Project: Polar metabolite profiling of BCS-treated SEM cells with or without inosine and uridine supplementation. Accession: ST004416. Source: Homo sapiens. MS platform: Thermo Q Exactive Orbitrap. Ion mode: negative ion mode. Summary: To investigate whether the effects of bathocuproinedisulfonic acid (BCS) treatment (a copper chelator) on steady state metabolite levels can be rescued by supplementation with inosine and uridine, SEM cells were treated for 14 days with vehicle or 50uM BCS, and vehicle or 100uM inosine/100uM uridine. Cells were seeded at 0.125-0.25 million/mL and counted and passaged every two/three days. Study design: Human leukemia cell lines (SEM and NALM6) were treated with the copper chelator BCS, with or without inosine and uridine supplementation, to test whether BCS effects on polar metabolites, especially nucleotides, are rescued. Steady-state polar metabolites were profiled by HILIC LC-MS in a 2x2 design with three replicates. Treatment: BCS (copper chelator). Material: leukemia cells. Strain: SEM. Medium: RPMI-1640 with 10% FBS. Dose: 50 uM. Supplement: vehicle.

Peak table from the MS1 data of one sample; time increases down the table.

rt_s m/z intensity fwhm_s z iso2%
741 74.994 3.9e4 11 - -
741 210.034 3.7e4 31 - -
741 100.012 3.4e4 19 - -
741 493.064 3.1e4 11 - -
741 99.020 3.0e4 6 - -
742 512.955 2.6e5 22 1 -
742 407.027 2.3e5 5 - -
742 295.885 2.2e5 52 - -
742 425.038 1.8e5 5 - -
742 353.036 9.6e4 17 - -
742 365.994 7.2e4 4 - -
742 229.987 6.8e4 20 - -
742 146.995 5.5e4 17 - -
742 136.005 5.0e4 53 - -
742 371.025 4.4e4 32 - -
742 187.099 4.4e4 12 - -
742 147.028 3.0e4 7 - -
742 363.056 3.0e4 16 - -
743 480.071 4.6e4 22 - -
743 584.093 3.5e4 22 - -
743 159.067 3.4e4 17 - -
743 88.040 2.5e4 6 - -
744 128.037 9.5e5 17 - -
744 297.883 1.4e5 107 - -
744 452.077 5.0e4 24 - -
744 281.015 2.9e4 6 - -
745 579.028 1.3e5 14 - -
745 215.020 3.3e4 8 - -
747 361.041 6.3e5 16 - -
747 321.046 2.4e5 19 - -
747 203.021 9.9e4 13 - -
747 387.057 9.8e4 17 - -
747 235.046 7.5e4 22 - -
747 428.933 6.2e4 49 - -
747 314.041 5.3e4 18 - -
747 379.052 4.3e4 7 - -
747 228.014 4.2e4 20 - -
747 150.021 3.8e4 43 - -
747 173.046 3.8e4 12 - -
747 168.031 3.4e4 32 - -
